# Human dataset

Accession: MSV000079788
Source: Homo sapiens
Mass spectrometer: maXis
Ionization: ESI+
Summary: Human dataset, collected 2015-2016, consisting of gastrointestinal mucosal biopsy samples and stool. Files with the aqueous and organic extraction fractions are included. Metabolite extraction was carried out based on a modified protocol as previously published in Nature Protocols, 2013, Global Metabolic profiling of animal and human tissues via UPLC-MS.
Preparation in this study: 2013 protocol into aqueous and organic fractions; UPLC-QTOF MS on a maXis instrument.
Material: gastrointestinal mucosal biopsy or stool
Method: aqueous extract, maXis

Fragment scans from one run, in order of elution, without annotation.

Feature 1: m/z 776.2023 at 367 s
│ Peak m/z │ intensity │
│ 102.0674 │ 32 │
│ 113.0594 │ 6 │
│ 117.0898 │ 11 │
│ 124.0798 │ 27 │
│ 131.0675 │ 7 │
│ 133.0854 │ 100 │
│ 134.0897 │ 5 │
│ 144.0759 │ 24 │
│ 146.0930 │ 27 │
│ 155.0979 │ 18 │
│ 166.0879 │ 20 │
│ 168.1063 │ 18 │
│ 175.0925 │ 8 │
│ 177.1122 │ 67 │
│ 178.1139 │ 7 │
│ 188.1021 │ 18 │
│ 190.1186 │ 6 │
│ 199.1252 │ 7 │
│ 210.1155 │ 8 │
│ 221.1372 │ 20 │
│ 232.1273 │ 10 │
│ 254.1413 │ 8 │
│ 265.1648 │ 9 │
│ 277.0944 │ 4 │
│ 375.1948 │ 5 │
│ 437.2364 │ 5 │
│ 774.4340 │ 10 │
│ 774.6832 │ 22 │

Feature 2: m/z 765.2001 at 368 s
│ Peak m/z │ intensity │
│ 102.0666 │ 45 │
│ 124.0797 │ 45 │
│ 131.0671 │ 8 │
│ 133.0855 │ 100 │
│ 134.0888 │ 8 │
│ 144.0761 │ 23 │
│ 146.0928 │ 27 │
│ 155.0980 │ 21 │
│ 166.0883 │ 26 │
│ 168.1063 │ 10 │
│ 175.0909 │ 10 │
│ 177.1118 │ 76 │
│ 178.1149 │ 5 │
│ 188.1025 │ 13 │
│ 190.1188 │ 9 │
│ 199.1228 │ 13 │
│ 210.1159 │ 13 │
│ 212.1321 │ 6 │
│ 221.1378 │ 14 │
│ 232.1281 │ 13 │
│ 233.0692 │ 6 │
│ 243.1494 │ 5 │
│ 254.1438 │ 6 │
│ 265.1625 │ 6 │
│ 657.3627 │ 6 │
│ 745.4162 │ 6 │
│ 763.4268 │ 12 │
│ 763.6757 │ 16 │

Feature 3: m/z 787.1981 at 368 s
│ Peak m/z │ intensity │
│ 102.0671 │ 21 │
│ 113.0595 │ 7 │
│ 117.0900 │ 7 │
│ 124.0795 │ 30 │
│ 133.0853 │ 100 │
│ 134.0888 │ 11 │
│ 137.0616 │ 5 │
│ 144.0762 │ 23 │
│ 146.0923 │ 21 │
│ 155.0986 │ 18 │
│ 159.1005 │ 6 │
│ 166.0897 │ 19 │
│ 168.1069 │ 10 │
│ 175.0893 │ 6 │
│ 177.1109 │ 62 │
│ 178.1151 │ 5 │
│ 188.1016 │ 16 │
│ 190.1188 │ 8 │
│ 199.1223 │ 7 │
│ 210.1146 │ 10 │
│ 221.1372 │ 22 │
│ 232.1282 │ 6 │
│ 254.1411 │ 7 │
│ 265.1638 │ 7 │
│ 701.3951 │ 5 │
│ 785.4382 │ 9 │
│ 785.6917 │ 15 │
│ 787.1959 │ 72 │

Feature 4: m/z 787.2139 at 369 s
│ Peak m/z │ intensity │
│ 102.0672 │ 24 │
│ 117.0914 │ 10 │
│ 124.0794 │ 41 │
│ 131.0689 │ 10 │
│ 133.0856 │ 100 │
│ 134.0871 │ 10 │
│ 144.0751 │ 32 │
│ 146.0937 │ 23 │
│ 155.0977 │ 21 │
│ 159.0999 │ 5 │
│ 166.0882 │ 16 │
│ 168.1064 │ 11 │
│ 174.0723 │ 4 │
│ 175.0923 │ 8 │
│ 177.1116 │ 72 │
│ 178.1127 │ 6 │
│ 188.1016 │ 17 │
│ 190.1200 │ 8 │
│ 193.1096 │ 6 │
│ 199.1262 │ 6 │
│ 210.1146 │ 11 │
│ 219.1208 │ 6 │
│ 221.1369 │ 17 │
│ 232.1272 │ 11 │
│ 254.1395 │ 9 │
│ 265.1640 │ 8 │
│ 785.4388 │ 9 │
│ 785.6862 │ 13 │

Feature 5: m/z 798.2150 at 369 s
│ Peak m/z │ intensity │
│ 102.0671 │ 29 │
│ 111.0730 │ 5 │
│ 113.0600 │ 5 │
│ 117.0915 │ 7 │
│ 124.0797 │ 33 │
│ 131.0690 │ 10 │
│ 133.0856 │ 100 │
│ 134.0884 │ 7 │
│ 137.0603 │ 5 │
│ 144.0759 │ 35 │
│ 146.0927 │ 32 │
│ 152.0578 │ 6 │
│ 155.0974 │ 21 │
│ 166.0892 │ 26 │
│ 168.1057 │ 15 │
│ 175.0948 │ 10 │
│ 177.1112 │ 78 │
│ 178.1145 │ 5 │
│ 188.1030 │ 20 │
│ 196.0861 │ 5 │
│ 199.1240 │ 11 │
│ 210.1153 │ 12 │
│ 221.1369 │ 22 │
│ 232.1273 │ 10 │
│ 254.1406 │ 7 │
│ 265.1626 │ 5 │
│ 796.4447 │ 10 │
│ 796.6965 │ 16 │

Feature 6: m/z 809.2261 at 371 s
│ Peak m/z │ intensity │
│ 102.0670 │ 34 │
│ 117.0905 │ 11 │
│ 124.0791 │ 46 │
│ 131.0671 │ 6 │
│ 133.0856 │ 100 │
│ 134.0883 │ 7 │
│ 144.0759 │ 28 │
│ 146.0926 │ 30 │
│ 155.0983 │ 22 │
│ 159.0996 │ 6 │
│ 166.0884 │ 24 │
│ 168.1061 │ 16 │
│ 175.0926 │ 12 │
│ 177.1111 │ 67 │
│ 178.1137 │ 7 │
│ 188.1030 │ 19 │
│ 190.1182 │ 5 │
│ 199.1249 │ 9 │
│ 210.1145 │ 7 │
│ 219.1196 │ 6 │
│ 221.1384 │ 20 │
│ 232.1277 │ 11 │
│ 245.1380 │ 5 │
│ 254.1403 │ 11 │
│ 309.1902 │ 5 │
│ 569.3145 │ 5 │
│ 807.4491 │ 8 │
│ 807.7036 │ 19 │

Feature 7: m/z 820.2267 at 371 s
│ Peak m/z │ intensity │
│ 102.0667 │ 23 │
│ 117.0911 │ 9 │
│ 124.0804 │ 29 │
│ 131.0672 │ 11 │
│ 133.0854 │ 100 │
│ 134.0887 │ 8 │
│ 144.0757 │ 25 │
│ 146.0923 │ 38 │
│ 155.0968 │ 20 │
│ 159.0995 │ 6 │
│ 166.0884 │ 25 │
│ 168.1058 │ 22 │
│ 175.0919 │ 11 │
│ 177.1114 │ 88 │
│ 178.1150 │ 10 │
│ 188.1010 │ 21 │
│ 199.1238 │ 16 │
│ 210.1144 │ 9 │
│ 219.1192 │ 6 │
│ 221.1371 │ 17 │
│ 232.1276 │ 16 │
│ 254.1380 │ 8 │
│ 265.1654 │ 7 │
│ 419.2231 │ 6 │
│ 807.4412 │ 6 │
│ 816.9460 │ 6 │
│ 818.4642 │ 15 │
│ 818.7125 │ 17 │

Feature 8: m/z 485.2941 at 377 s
│ Peak m/z │ intensity │
│ 102.0679 │ 35 │
│ 117.0911 │ 20 │
│ 120.0509 │ 21 │
│ 124.0804 │ 44 │
│ 130.0458 │ 22 │
│ 131.0611 │ 36 │
│ 133.0851 │ 100 │
│ 137.0645 │ 26 │
│ 139.0473 │ 22 │
│ 144.0742 │ 26 │
│ 146.0953 │ 64 │
│ 152.0578 │ 39 │
│ 155.0972 │ 21 │
│ 161.0432 │ 36 │
│ 166.0911 │ 19 │
│ 174.0707 │ 46 │
│ 175.0831 │ 24 │
│ 177.1125 │ 31 │
│ 179.0873 │ 21 │
│ 189.0423 │ 21 │
│ 196.0773 │ 33 │
│ 218.0960 │ 27 │
│ 233.0656 │ 35 │
│ 259.0849 │ 19 │
│ 277.0962 │ 39 │
│ 284.1400 │ 21 │
│ 359.1812 │ 25 │
│ 482.2531 │ 19 │

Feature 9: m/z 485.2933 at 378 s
│ Peak m/z │ intensity │
│ 102.0648 │ 69 │
│ 124.0783 │ 45 │
│ 131.0591 │ 34 │
│ 133.0849 │ 100 │
│ 137.0573 │ 37 │
│ 139.0306 │ 31 │
│ 139.0511 │ 42 │
│ 144.0771 │ 35 │
│ 145.0157 │ 30 │
│ 146.0905 │ 27 │
│ 152.0580 │ 57 │
│ 161.0638 │ 32 │
│ 163.0278 │ 21 │
│ 174.0715 │ 71 │
│ 177.1104 │ 43 │
│ 183.0721 │ 21 │
│ 189.0435 │ 60 │
│ 196.0836 │ 58 │
│ 207.0531 │ 28 │
│ 218.0975 │ 35 │
│ 233.0699 │ 20 │
│ 240.1134 │ 33 │
│ 277.0956 │ 43 │
│ 350.1811 │ 20 │
│ 435.2197 │ 25 │
│ 469.2387 │ 23 │
│ 481.2532 │ 20 │
│ 482.2632 │ 20 │

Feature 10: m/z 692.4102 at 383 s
│ Peak m/z │ intensity │
│ 102.0669 │ 33 │
│ 117.0916 │ 8 │
│ 124.0803 │ 37 │
│ 133.0854 │ 100 │
│ 134.0894 │ 9 │
│ 144.0760 │ 41 │
│ 146.0927 │ 25 │
│ 155.0956 │ 14 │
│ 166.0886 │ 45 │
│ 168.1064 │ 12 │
│ 174.0716 │ 8 │
│ 175.0902 │ 9 │
│ 177.1113 │ 67 │
│ 188.1012 │ 26 │
│ 190.1199 │ 9 │
│ 196.0851 │ 8 │
│ 199.0948 │ 7 │
│ 210.1147 │ 15 │
│ 221.1369 │ 21 │
│ 232.1289 │ 20 │
│ 233.0683 │ 11 │
│ 254.1425 │ 9 │
│ 375.1966 │ 8 │
│ 437.2367 │ 8 │
│ 481.2573 │ 10 │
│ 525.2885 │ 8 │
│ 613.3401 │ 9 │
│ 657.3672 │ 9 │

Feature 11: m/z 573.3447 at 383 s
│ Peak m/z │ intensity │
│ 102.0666 │ 41 │
│ 124.0800 │ 38 │
│ 131.0605 │ 11 │
│ 133.0853 │ 100 │
│ 134.0888 │ 7 │
│ 137.0621 │ 11 │
│ 144.0757 │ 28 │
│ 146.0923 │ 33 │
│ 152.0608 │ 13 │
│ 155.0999 │ 9 │
│ 166.0890 │ 18 │
│ 168.1054 │ 16 │
│ 174.0713 │ 14 │
│ 177.1115 │ 66 │
│ 188.1015 │ 16 │
│ 189.0444 │ 6 │
│ 190.1181 │ 8 │
│ 196.0838 │ 11 │
│ 221.1368 │ 13 │
│ 233.0687 │ 9 │
│ 262.1225 │ 8 │
│ 277.0922 │ 6 │
│ 287.1448 │ 6 │
│ 393.2079 │ 8 │
│ 437.2324 │ 7 │
│ 481.2624 │ 12 │
│ 525.2839 │ 8 │
│ 569.3170 │ 9 │

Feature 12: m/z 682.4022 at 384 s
│ Peak m/z │ intensity │
│ 102.0670 │ 36 │
│ 117.0915 │ 8 │
│ 124.0796 │ 35 │
│ 131.0643 │ 9 │
│ 133.0853 │ 100 │
│ 134.0901 │ 7 │
│ 137.0608 │ 7 │
│ 144.0757 │ 39 │
│ 146.0927 │ 36 │
│ 155.0973 │ 20 │
│ 166.0884 │ 33 │
│ 168.1057 │ 13 │
│ 177.1121 │ 64 │
│ 188.1013 │ 25 │
│ 190.1165 │ 7 │
│ 199.0936 │ 8 │
│ 210.1147 │ 11 │
│ 221.1369 │ 16 │
│ 232.1275 │ 14 │
│ 233.0699 │ 7 │
│ 254.1418 │ 8 │
│ 277.0947 │ 11 │
│ 481.2571 │ 7 │
│ 569.3145 │ 7 │
│ 613.3395 │ 8 │
│ 657.3592 │ 7 │
│ 679.3834 │ 7 │
│ 679.5424 │ 8 │

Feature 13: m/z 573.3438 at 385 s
│ Peak m/z │ intensity │
│ 102.0674 │ 54 │
│ 124.0803 │ 46 │
│ 131.0601 │ 19 │
│ 133.0855 │ 100 │
│ 137.0609 │ 8 │
│ 138.0315 │ 9 │
│ 139.0500 │ 9 │
│ 144.0760 │ 44 │
│ 146.0933 │ 28 │
│ 152.0587 │ 18 │
│ 155.0980 │ 9 │
│ 161.0458 │ 9 │
│ 166.0871 │ 19 │
│ 168.1055 │ 16 │
│ 174.0711 │ 18 │
│ 177.1108 │ 70 │
│ 188.1022 │ 10 │
│ 189.0425 │ 13 │
│ 190.1182 │ 10 │
│ 196.0848 │ 13 │
│ 199.0937 │ 9 │
│ 218.0972 │ 10 │
│ 221.1359 │ 15 │
│ 233.0698 │ 13 │
│ 277.0937 │ 9 │
│ 393.2070 │ 8 │
│ 481.2582 │ 8 │
│ 569.3138 │ 9 │

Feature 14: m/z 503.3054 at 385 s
│ Peak m/z │ intensity │
│ 102.0672 │ 61 │
│ 111.0398 │ 26 │
│ 126.0411 │ 27 │
│ 131.0588 │ 28 │
│ 133.0844 │ 100 │
│ 137.0630 │ 22 │
│ 138.0309 │ 22 │
│ 139.0494 │ 36 │
│ 144.0744 │ 32 │
│ 145.0179 │ 28 │
│ 146.0932 │ 35 │
│ 152.0580 │ 66 │
│ 165.0637 │ 27 │
│ 166.0890 │ 33 │
│ 174.0710 │ 87 │
│ 177.1089 │ 51 │
│ 189.0440 │ 30 │
│ 196.0840 │ 23 │
│ 199.0965 │ 25 │
│ 207.0565 │ 23 │
│ 218.0984 │ 21 │
│ 233.0680 │ 39 │
│ 240.1089 │ 25 │
│ 277.0941 │ 33 │
│ 393.2022 │ 22 │
│ 425.2311 │ 46 │
│ 469.2452 │ 21 │
│ 491.7596 │ 23 │

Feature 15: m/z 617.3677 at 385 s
│ Peak m/z │ intensity │
│ 102.0669 │ 53 │
│ 124.0797 │ 53 │
│ 131.0593 │ 14 │
│ 133.0855 │ 100 │
│ 144.0759 │ 35 │
│ 146.0927 │ 35 │
│ 152.0576 │ 8 │
│ 155.1000 │ 15 │
│ 166.0886 │ 29 │
│ 168.1061 │ 10 │
│ 174.0704 │ 9 │
│ 175.0868 │ 10 │
│ 177.1115 │ 84 │
│ 178.1160 │ 10 │
│ 188.1007 │ 23 │
│ 190.1169 │ 13 │
│ 196.0843 │ 17 │
│ 199.0921 │ 10 │
│ 210.1134 │ 15 │
│ 221.1391 │ 17 │
│ 233.0685 │ 15 │
│ 240.1098 │ 9 │
│ 277.0941 │ 13 │
│ 284.1364 │ 8 │
│ 481.2568 │ 11 │
│ 525.2844 │ 12 │
│ 569.3138 │ 11 │
│ 613.3389 │ 11 │

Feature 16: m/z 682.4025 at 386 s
│ Peak m/z │ intensity │
│ 102.0675 │ 39 │
│ 117.0914 │ 9 │
│ 124.0801 │ 35 │
│ 133.0855 │ 100 │
│ 134.0878 │ 8 │
│ 144.0761 │ 43 │
│ 146.0926 │ 18 │
│ 155.0973 │ 20 │
│ 159.1012 │ 8 │
│ 166.0890 │ 30 │
│ 168.1044 │ 13 │
│ 177.1119 │ 67 │
│ 178.1122 │ 8 │
│ 188.1005 │ 28 │
│ 189.0412 │ 10 │
│ 190.1182 │ 8 │
│ 210.1161 │ 20 │
│ 221.1354 │ 13 │
│ 232.1281 │ 8 │
│ 233.0672 │ 11 │
│ 254.1391 │ 14 │
│ 277.0948 │ 9 │
│ 287.1459 │ 10 │
│ 613.3415 │ 10 │
│ 657.3625 │ 8 │
│ 679.3790 │ 12 │
│ 679.5470 │ 9 │
│ 679.7288 │ 10 │

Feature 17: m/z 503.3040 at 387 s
│ Peak m/z │ intensity │
│ 102.0659 │ 81 │
│ 124.0801 │ 44 │
│ 131.0587 │ 53 │
│ 133.0858 │ 100 │
│ 139.0473 │ 24 │
│ 144.0760 │ 68 │
│ 145.0154 │ 31 │
│ 146.0912 │ 21 │
│ 152.0571 │ 66 │
│ 166.0915 │ 30 │
│ 174.0729 │ 52 │
│ 175.0856 │ 31 │
│ 177.1113 │ 84 │
│ 183.0562 │ 25 │
│ 189.0426 │ 42 │
│ 196.0829 │ 44 │
│ 199.0932 │ 24 │
│ 207.0521 │ 39 │
│ 207.0907 │ 25 │
│ 210.1134 │ 31 │
│ 218.0994 │ 50 │
│ 233.0696 │ 49 │
│ 251.0800 │ 33 │
│ 262.1216 │ 28 │
│ 277.0911 │ 24 │
│ 287.1464 │ 21 │
│ 359.1927 │ 31 │
│ 437.2357 │ 27 │

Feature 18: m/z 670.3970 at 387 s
│ Peak m/z │ intensity │
│ 102.0671 │ 43 │
│ 124.0795 │ 65 │
│ 133.0854 │ 100 │
│ 134.0891 │ 10 │
│ 137.0622 │ 10 │
│ 144.0757 │ 61 │
│ 146.0923 │ 34 │
│ 152.0556 │ 12 │
│ 155.0990 │ 12 │
│ 166.0883 │ 27 │
│ 168.1061 │ 18 │
│ 174.0721 │ 11 │
│ 175.0946 │ 11 │
│ 177.1114 │ 72 │
│ 188.1018 │ 42 │
│ 190.1178 │ 14 │
│ 199.0961 │ 10 │
│ 210.1145 │ 16 │
│ 219.1172 │ 11 │
│ 221.1373 │ 27 │
│ 232.1292 │ 16 │
│ 233.0667 │ 11 │
│ 240.1098 │ 10 │
│ 251.0800 │ 10 │
│ 254.1399 │ 13 │
│ 277.0934 │ 11 │
│ 437.2358 │ 10 │
│ 657.3677 │ 12 │

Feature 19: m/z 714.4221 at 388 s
│ Peak m/z │ intensity │
│ 102.0660 │ 30 │
│ 117.0924 │ 12 │
│ 124.0794 │ 54 │
│ 133.0850 │ 100 │
│ 134.0900 │ 12 │
│ 144.0762 │ 51 │
│ 146.0915 │ 39 │
│ 155.0972 │ 13 │
│ 166.0889 │ 47 │
│ 168.1043 │ 24 │
│ 177.1120 │ 82 │
│ 188.1015 │ 36 │
│ 190.1177 │ 19 │
│ 210.1151 │ 15 │
│ 221.1360 │ 36 │
│ 232.1304 │ 28 │
│ 235.7876 │ 12 │
│ 254.1394 │ 17 │
│ 265.1342 │ 12 │
│ 277.0913 │ 17 │
│ 405.2113 │ 11 │
│ 551.3027 │ 19 │
│ 613.3399 │ 13 │
│ 657.3599 │ 14 │
│ 701.2239 │ 14 │
│ 701.3859 │ 16 │
│ 712.4234 │ 11 │

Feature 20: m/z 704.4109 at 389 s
│ Peak m/z │ intensity │
│ 102.0669 │ 34 │
│ 113.0590 │ 12 │
│ 124.0803 │ 16 │
│ 133.0851 │ 100 │
│ 134.0886 │ 9 │
│ 143.0648 │ 11 │
│ 144.0756 │ 49 │
│ 146.0919 │ 24 │
│ 152.0555 │ 11 │
│ 155.0973 │ 19 │
│ 161.0434 │ 12 │
│ 166.0882 │ 42 │
│ 174.0697 │ 11 │
│ 175.0924 │ 13 │
│ 177.1107 │ 53 │
│ 187.0890 │ 9 │
│ 188.1021 │ 35 │
│ 210.1131 │ 16 │
│ 218.0984 │ 12 │
│ 221.1359 │ 19 │
│ 232.1290 │ 21 │
│ 233.0724 │ 11 │
│ 265.1566 │ 13 │
│ 437.2366 │ 9 │
│ 569.3199 │ 9 │
│ 701.2332 │ 11 │
│ 701.3918 │ 19 │
│ 702.3727 │ 10 │

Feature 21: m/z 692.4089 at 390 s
│ Peak m/z │ intensity │
│ 102.0677 │ 49 │
│ 113.0615 │ 11 │
│ 117.0924 │ 12 │
│ 124.0792 │ 49 │
│ 133.0858 │ 100 │
│ 144.0762 │ 59 │
│ 146.0927 │ 37 │
│ 155.0972 │ 13 │
│ 166.0878 │ 59 │
│ 168.1025 │ 19 │
│ 174.0707 │ 13 │
│ 177.1110 │ 83 │
│ 188.1011 │ 26 │
│ 193.1107 │ 11 │
│ 199.0948 │ 13 │
│ 210.1124 │ 15 │
│ 214.1018 │ 14 │
│ 221.1133 │ 15 │
│ 221.1359 │ 20 │
│ 232.1303 │ 13 │
│ 233.0662 │ 22 │
│ 235.7883 │ 12 │
│ 254.1427 │ 14 │
│ 265.1623 │ 15 │
│ 277.0965 │ 14 │
│ 613.3356 │ 12 │
│ 639.3507 │ 11 │
│ 678.5689 │ 11 │

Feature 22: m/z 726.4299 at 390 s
│ Peak m/z │ intensity │
│ 102.0675 │ 36 │
│ 113.0569 │ 14 │
│ 124.0807 │ 28 │
│ 131.0555 │ 17 │
│ 133.0856 │ 100 │
│ 134.0863 │ 16 │
│ 137.0592 │ 19 │
│ 144.0768 │ 44 │
│ 146.0927 │ 40 │
│ 152.0577 │ 21 │
│ 155.0989 │ 15 │
│ 166.0889 │ 32 │
│ 175.0904 │ 15 │
│ 177.1120 │ 71 │
│ 188.1009 │ 40 │
│ 196.0825 │ 15 │
│ 199.1202 │ 14 │
│ 203.1030 │ 18 │
│ 232.1264 │ 14 │
│ 254.1428 │ 18 │
│ 265.1590 │ 12 │
│ 276.1546 │ 16 │
│ 279.8193 │ 12 │
│ 481.2705 │ 17 │
│ 551.2990 │ 12 │
│ 696.4269 │ 13 │
│ 723.7600 │ 12 │
│ 724.0718 │ 13 │

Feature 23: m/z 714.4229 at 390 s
│ Peak m/z │ intensity │
│ 102.0669 │ 34 │
│ 124.0785 │ 32 │
│ 129.0997 │ 15 │
│ 133.0851 │ 100 │
│ 134.0907 │ 22 │
│ 137.0632 │ 15 │
│ 144.0753 │ 52 │
│ 146.0926 │ 30 │
│ 155.0964 │ 20 │
│ 161.0668 │ 16 │
│ 166.0894 │ 75 │
│ 168.1046 │ 23 │
│ 177.1105 │ 95 │
│ 188.1013 │ 40 │
│ 195.0618 │ 17 │
│ 207.0532 │ 15 │
│ 210.1159 │ 30 │
│ 221.1363 │ 33 │
│ 232.1284 │ 18 │
│ 233.0702 │ 22 │
│ 235.7937 │ 20 │
│ 265.1661 │ 19 │
│ 277.0952 │ 17 │
│ 309.1841 │ 23 │
│ 349.1806 │ 15 │
│ 481.2723 │ 16 │
│ 657.3752 │ 16 │
│ 712.7868 │ 18 │

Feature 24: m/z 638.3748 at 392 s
│ Peak m/z │ intensity │
│ 102.0673 │ 36 │
│ 124.0812 │ 30 │
│ 133.0858 │ 100 │
│ 144.0748 │ 54 │
│ 146.0915 │ 46 │
│ 155.0983 │ 23 │
│ 166.0892 │ 79 │
│ 168.1042 │ 15 │
│ 175.0824 │ 18 │
│ 177.1113 │ 70 │
│ 178.1139 │ 15 │
│ 188.1034 │ 20 │
│ 189.0438 │ 16 │
│ 193.1076 │ 16 │
│ 196.0830 │ 16 │
│ 210.1149 │ 25 │
│ 221.1362 │ 13 │
│ 232.1214 │ 15 │
│ 233.0697 │ 15 │
│ 251.0808 │ 14 │
│ 277.0945 │ 14 │
│ 287.1486 │ 20 │
│ 437.2448 │ 13 │
│ 463.2488 │ 16 │
│ 481.2662 │ 14 │
│ 525.2847 │ 13 │
│ 627.8458 │ 14 │
│ 635.5104 │ 14 │

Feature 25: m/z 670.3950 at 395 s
│ Peak m/z │ intensity │
│ 102.0677 │ 69 │
│ 124.0808 │ 71 │
│ 131.0578 │ 20 │
│ 133.0852 │ 97 │
│ 134.0851 │ 24 │
│ 144.0775 │ 40 │
│ 146.0928 │ 34 │
│ 155.0983 │ 36 │
│ 166.0873 │ 58 │
│ 168.1051 │ 35 │
│ 174.0737 │ 21 │
│ 177.1114 │ 100 │
│ 186.0928 │ 25 │
│ 188.1014 │ 44 │
│ 189.0436 │ 19 │
│ 199.0916 │ 22 │
│ 203.0946 │ 20 │
│ 210.1150 │ 31 │
│ 221.1380 │ 29 │
│ 232.1288 │ 21 │
│ 233.0654 │ 25 │
│ 235.7902 │ 20 │
│ 271.1329 │ 19 │
│ 287.1341 │ 22 │
│ 306.1485 │ 24 │
│ 331.1766 │ 22 │
│ 393.2040 │ 23 │
│ 657.3522 │ 21 │

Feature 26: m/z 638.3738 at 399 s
│ Peak m/z │ intensity │
│ 102.0674 │ 74 │
│ 124.0797 │ 68 │
│ 133.0844 │ 92 │
│ 144.0739 │ 56 │
│ 146.0935 │ 84 │
│ 155.0959 │ 23 │
│ 166.0881 │ 75 │
│ 168.1032 │ 25 │
│ 174.0744 │ 39 │
│ 177.1117 │ 100 │
│ 188.1047 │ 19 │
│ 189.1064 │ 26 │
│ 190.1177 │ 20 │
│ 212.0911 │ 20 │
│ 212.1288 │ 24 │
│ 221.1351 │ 35 │
│ 232.1322 │ 21 │
│ 233.0730 │ 26 │
│ 265.1643 │ 23 │
│ 305.1423 │ 22 │
│ 349.1772 │ 20 │
│ 375.1876 │ 25 │
│ 393.2050 │ 26 │
│ 437.2349 │ 25 │
│ 463.2482 │ 19 │
│ 481.2693 │ 31 │
│ 525.2853 │ 31 │
│ 618.7484 │ 29 │

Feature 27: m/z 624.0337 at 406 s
│ Peak m/z │ intensity │
│ 477.9870 │ 5 │
│ 540.0034 │ 13 │
│ 622.0284 │ 100 │

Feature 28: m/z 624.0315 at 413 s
│ Peak m/z │ intensity │
│ 393.9691 │ 5 │
│ 477.9887 │ 7 │
│ 540.0059 │ 14 │
│ 558.0156 │ 4 │
│ 622.0285 │ 100 │

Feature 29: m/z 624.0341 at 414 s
│ Peak m/z │ intensity │
│ 477.9879 │ 5 │
│ 540.0064 │ 14 │
│ 558.0134 │ 6 │
│ 622.0283 │ 100 │

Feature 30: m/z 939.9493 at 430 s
│ Peak m/z │ intensity │
│ 120.0806 │ 100 │
│ 129.1012 │ 68 │
│ 136.0750 │ 21 │
│ 173.1275 │ 32 │
│ 183.1113 │ 22 │
│ 205.0981 │ 27 │
│ 213.0886 │ 22 │
│ 213.1601 │ 19 │
│ 216.0974 │ 25 │
│ 226.0778 │ 25 │
│ 226.1122 │ 24 │
│ 227.1021 │ 20 │
│ 242.1501 │ 34 │
│ 244.1252 │ 21 │
│ 277.1147 │ 30 │
│ 356.1429 │ 40 │
│ 630.4129 │ 22 │
│ 677.3757 │ 23 │
│ 693.0492 │ 24 │
│ 716.4521 │ 24 │
│ 716.9338 │ 21 │
│ 772.9905 │ 20 │
│ 773.4849 │ 19 │
│ 823.5125 │ 48 │
│ 824.0006 │ 34 │
│ 824.4778 │ 25 │
│ 840.3846 │ 26 │
│ 889.0479 │ 27 │
